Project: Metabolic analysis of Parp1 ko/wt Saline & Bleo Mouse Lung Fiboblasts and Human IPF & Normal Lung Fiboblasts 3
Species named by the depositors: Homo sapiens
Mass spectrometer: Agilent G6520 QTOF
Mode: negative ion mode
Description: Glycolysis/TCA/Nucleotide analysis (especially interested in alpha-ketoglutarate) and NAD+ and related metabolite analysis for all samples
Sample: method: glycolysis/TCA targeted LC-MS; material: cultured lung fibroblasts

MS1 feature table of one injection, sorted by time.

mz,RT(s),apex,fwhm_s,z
235.180,566,9.0e2,76,-
258.920,566,8.0e2,16,-
225.080,566,5.8e2,17,-
277.047,566,5.4e2,25,-
1034.992,566,5.3e2,56,-
435.084,567,8.5e2,13,-
325.015,567,6.6e2,18,-
265.146,567,6.3e2,20,-
828.992,567,5.1e2,13,-
174.991,568,9.0e2,36,-
347.086,569,7.3e2,32,-
269.246,569,7.2e2,6,-
982.296,569,6.9e2,7,-
137.890,569,5.0e2,20,-
262.061,570,1.1e3,25,-
276.049,570,6.7e2,24,-
311.170,570,6.7e2,6,-
329.093,570,6.5e2,5,-
387.022,570,6.1e2,11,-
828.982,570,5.3e2,19,-
345.008,570,5.1e2,18,-
135.892,571,8.3e2,12,-
262.058,571,6.7e2,14,-
191.020,571,5.2e2,9,-
195.806,571,4.9e2,11,-
450.100,572,5.0e2,39,-
223.020,573,9.0e2,47,-
177.037,573,7.7e2,19,-
999.018,573,7.1e2,62,-
132.897,573,5.2e2,20,-
253.214,575,9.8e2,10,-
435.083,575,7.4e2,36,-
150.931,575,6.2e2,9,-
725.522,575,5.9e2,12,-
983.315,575,5.7e2,7,-
116.969,576,9.7e2,9,-
1008.006,576,7.9e2,13,-
115.038,576,6.7e2,13,-
311.165,576,6.2e2,8,-
978.975,577,9.3e2,33,-
347.008,577,8.3e2,37,-
152.000,577,8.2e2,9,-
387.019,577,7.7e2,8,-
142.020,577,7.3e2,17,-
271.085,577,7.3e2,39,-
116.927,577,6.7e2,71,-
279.231,577,5.1e2,10,-
1036.067,578,5.8e2,14,-
330.915,579,6.6e2,6,-
286.101,579,5.1e2,45,-
211.065,580,6.0e2,14,-
187.097,580,6.0e2,19,-
339.026,580,5.8e2,13,-
1005.008,580,5.4e2,28,-
372.132,580,5.3e2,22,-
152.003,581,5.3e2,7,-
195.811,581,5.1e2,19,-
209.072,582,6.5e2,10,-
311.168,582,6.3e2,39,-
293.180,582,5.1e2,18,-
250.039,583,1.0e3,57,-
276.046,583,8.1e2,17,-
329.095,583,7.3e2,11,-
199.171,583,5.7e2,13,-
882.018,583,5.5e2,35,-
277.050,583,5.4e2,18,-
305.246,583,5.1e2,43,-
269.247,584,5.2e2,8,-
725.531,584,4.9e2,10,-
422.111,586,5.8e2,14,-
209.065,587,5.5e2,15,-
269.244,588,8.8e2,9,-
262.064,588,8.2e2,8,-
1080.009,589,6.0e2,50,-
211.062,590,6.9e2,5,-
183.004,591,7.0e2,46,-
191.020,591,5.1e2,18,-
174.990,592,7.0e2,17,-
693.974,594,6.8e2,7,-
470.252,595,5.0e2,9,-
253.215,596,1.1e3,21,-
195.030,596,6.2e2,10,-
194.904,597,8.8e2,17,-
271.083,597,8.6e2,19,-
423.096,597,7.6e2,11,-
187.097,597,5.9e2,17,-
725.526,597,5.3e2,18,-
171.101,598,1.0e3,49,-
181.007,598,5.1e2,9,-
828.991,599,5.8e2,8,-
757.980,599,5.1e2,76,-
715.971,600,1.1e3,5,-
1176.235,600,1.0e3,22,-
796.023,600,1.0e3,23,-
1046.003,600,9.3e2,18,-
603.961,600,7.8e2,17,-
225.078,600,6.6e2,13,-
856.983,601,8.2e2,14,-
693.969,601,7.2e2,36,-
968.997,601,5.4e2,10,-
